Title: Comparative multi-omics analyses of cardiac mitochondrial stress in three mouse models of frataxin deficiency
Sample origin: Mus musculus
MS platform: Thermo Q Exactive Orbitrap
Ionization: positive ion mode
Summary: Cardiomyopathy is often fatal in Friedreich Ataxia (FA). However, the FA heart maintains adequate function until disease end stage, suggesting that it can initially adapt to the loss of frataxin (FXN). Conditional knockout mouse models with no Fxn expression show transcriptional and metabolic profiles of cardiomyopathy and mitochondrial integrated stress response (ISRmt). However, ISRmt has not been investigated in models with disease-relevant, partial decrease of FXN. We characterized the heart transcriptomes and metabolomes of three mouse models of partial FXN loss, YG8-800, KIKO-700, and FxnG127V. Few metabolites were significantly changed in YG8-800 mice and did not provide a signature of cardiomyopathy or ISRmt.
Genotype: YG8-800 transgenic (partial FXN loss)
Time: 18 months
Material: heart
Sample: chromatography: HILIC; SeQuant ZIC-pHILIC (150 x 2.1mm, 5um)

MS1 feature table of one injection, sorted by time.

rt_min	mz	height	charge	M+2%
18.09	246.109	9.2e4	-	-
18.09	266.088	6.0e4	-	-
18.09	222.005	5.4e4	-	-
18.09	263.088	2.2e4	-	-
18.11	199.001	2.7e5	1	37
18.11	175.001	4.3e4	-	-
18.11	218.033	2.3e4	-	-
18.11	139.988	2.3e4	-	-
18.13	248.090	2.4e4	-	-
18.16	156.005	6.3e4	-	-
18.20	98.071	1.1e5	-	-
18.20	162.907	3.3e4	-	-
18.27	156.990	7.7e4	-	-
18.27	140.995	2.7e4	-	-
18.27	177.987	2.3e4	-	-
18.27	171.014	2.2e4	-	-
18.29	287.221	3.3e4	-	-
18.32	178.971	2.6e4	-	-
18.41	107.967	1.3e5	-	-
18.43	170.096	6.9e4	-	-
18.43	463.146	3.1e4	-	-
18.43	349.074	3.0e4	-	-
18.43	148.004	2.8e4	-	-
18.45	388.341	3.9e5	-	-
18.45	391.284	3.2e5	1	-
18.45	239.139	7.9e4	1	-
18.45	259.190	5.6e4	-	-
18.45	227.925	5.0e4	-	-
18.45	182.009	3.1e4	-	-
18.45	189.079	2.7e4	-	-
18.48	327.007	4.6e4	-	-
18.48	192.944	3.5e4	-	-
18.48	131.053	2.7e4	-	-
18.48	157.122	2.5e4	-	-
18.50	146.980	3.6e5	1	-
18.50	180.159	1.5e5	1	-
18.55	462.146	8.9e4	-	-
18.55	219.174	3.5e4	-	-
18.55	274.944	3.3e4	-	-
18.55	297.960	3.0e4	-	-
